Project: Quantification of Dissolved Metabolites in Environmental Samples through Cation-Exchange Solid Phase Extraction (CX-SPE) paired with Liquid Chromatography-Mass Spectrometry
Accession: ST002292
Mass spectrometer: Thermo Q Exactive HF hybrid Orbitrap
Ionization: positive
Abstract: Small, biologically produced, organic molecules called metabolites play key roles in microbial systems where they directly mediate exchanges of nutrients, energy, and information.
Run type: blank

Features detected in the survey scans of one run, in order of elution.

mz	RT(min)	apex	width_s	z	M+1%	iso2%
137.082	3.14	1.8e4	8	-	-	-
315.158	3.14	1.7e4	7	-	-	-
190.098	3.15	2.6e4	36	-	-	-
506.040	3.15	2.4e4	9	-	-	-
252.138	3.15	2.0e4	20	-	-	-
185.129	3.15	1.6e4	8	-	-	-
101.060	3.15	1.6e4	8	-	-	-
175.040	3.17	9.2e4	15	-	-	-
131.076	3.17	5.5e4	14	-	-	-
475.298	3.17	2.7e4	66	-	-	-
403.234	3.17	2.7e4	24	-	-	-
174.055	3.17	2.4e4	8	-	-	-
302.223	3.17	1.6e4	10	-	-	-
208.097	3.17	1.6e4	7	-	-	-
190.061	3.17	1.5e4	8	-	-	-
148.097	3.19	4.5e4	24	-	-	-
209.154	3.19	3.4e4	233	-	-	-
141.066	3.19	2.8e4	55	-	-	-
109.102	3.19	2.3e4	66	-	-	-
247.166	3.19	2.0e4	33	-	-	-
167.118	3.19	1.9e4	18	-	-	-
227.301	3.19	1.9e4	9	-	-	-
180.113	3.19	1.9e4	22	-	-	-
224.092	3.19	1.8e4	8	-	-	-
229.199	3.20	2.6e4	18	-	-	-
452.322	3.20	2.5e4	10	-	-	-
105.074	3.20	2.2e4	13	-	-	-
82.946	3.22	2.2e4	9	-	-	-
294.952	3.23	4.9e4	150	-	-	-
251.055	3.23	2.9e4	123	-	-	-
226.211	3.23	2.1e4	7	-	-	-
406.057	3.23	2.0e4	7	-	-	-
340.123	3.23	1.9e4	15	-	-	-
416.374	3.23	1.8e4	13	-	-	-
308.197	3.23	1.7e4	7	-	-	-
337.185	3.23	1.7e4	8	-	-	-
298.177	3.25	2.3e4	25	-	-	-
179.126	3.25	1.9e4	8	-	-	-
110.061	3.26	1.1e5	34	-	-	-
292.015	3.26	5.3e4	261	-	-	-
111.081	3.26	2.0e4	8	-	-	-
316.176	3.26	1.7e4	10	-	-	-
96.056	3.28	7.1e4	17	-	-	-
144.081	3.28	3.1e4	20	-	-	-
162.055	3.28	2.5e4	15	-	-	-
108.045	3.28	2.5e4	30	-	-	-
86.097	3.28	2.4e4	14	-	-	-
161.096	3.28	2.4e4	63	-	-	-
216.124	3.28	2.2e4	11	-	-	-
168.102	3.28	1.9e4	15	-	-	-
163.087	3.28	1.9e4	21	-	-	-
177.114	3.28	1.9e4	20	-	-	-
493.328	3.28	1.9e4	5	-	-	-
182.081	3.30	3.7e4	24	-	-	-
134.097	3.30	2.6e4	26	-	-	-
100.087	3.30	2.5e4	130	-	-	-
163.123	3.30	2.0e4	13	-	-	-
122.024	3.31	3.7e4	16	-	-	-
140.071	3.31	2.4e4	74	-	-	-
156.066	3.33	4.4e4	20	-	-	-
126.078	3.33	3.5e4	45	-	-	-
106.066	3.33	3.2e4	15	-	-	-
188.128	3.33	3.0e4	35	-	-	-
136.051	3.33	2.8e4	14	-	-	-
315.218	3.33	2.4e4	7	-	-	-
240.142	3.33	2.1e4	7	-	-	-
135.067	3.33	1.8e4	6	-	-	-
103.095	3.33	1.8e4	7	-	-	-
335.159	3.33	1.7e4	10	-	-	-
112.062	3.34	6.0e4	24	-	-	-
140.034	3.34	3.7e4	18	-	-	-
132.056	3.34	2.3e4	11	-	-	-
84.045	3.34	2.2e4	21	-	-	-
257.151	3.36	7.4e4	9	-	-	-
164.119	3.37	2.1e4	7	-	-	-
275.278	3.39	3.7e4	174	-	-	-
68.050	3.39	3.3e4	187	-	-	-
217.107	3.39	2.2e4	96	-	-	-
110.080	3.39	2.1e4	7	-	-	-
385.197	3.39	1.7e4	8	-	-	-
155.082	3.40	3.5e4	43	-	-	-
345.181	3.40	3.2e4	182	-	-	-
174.113	3.40	3.0e4	76	-	-	-
78.956	3.40	2.1e4	17	-	-	-
226.054	3.40	2.0e4	24	-	-	-
232.062	3.40	1.8e4	7	-	-	-
171.056	3.42	4.5e4	21	-	-	-
102.067	3.42	2.7e4	102	-	-	-
182.191	3.42	2.2e4	8	-	-	-
131.082	3.42	2.2e4	22	-	-	-
186.066	3.42	1.9e4	17	-	-	-
224.092	3.42	1.7e4	8	-	-	-
162.067	3.42	1.6e4	11	-	-	-
324.077	3.44	3.8e4	76	-	-	-
180.160	3.44	3.3e4	131	-	-	-
108.081	3.44	2.9e4	11	-	-	-
255.207	3.44	2.4e4	9	-	-	-
405.200	3.45	9.6e4	128	-	-	-
141.102	3.45	2.6e4	66	-	-	-
175.098	3.45	2.5e4	51	-	-	-
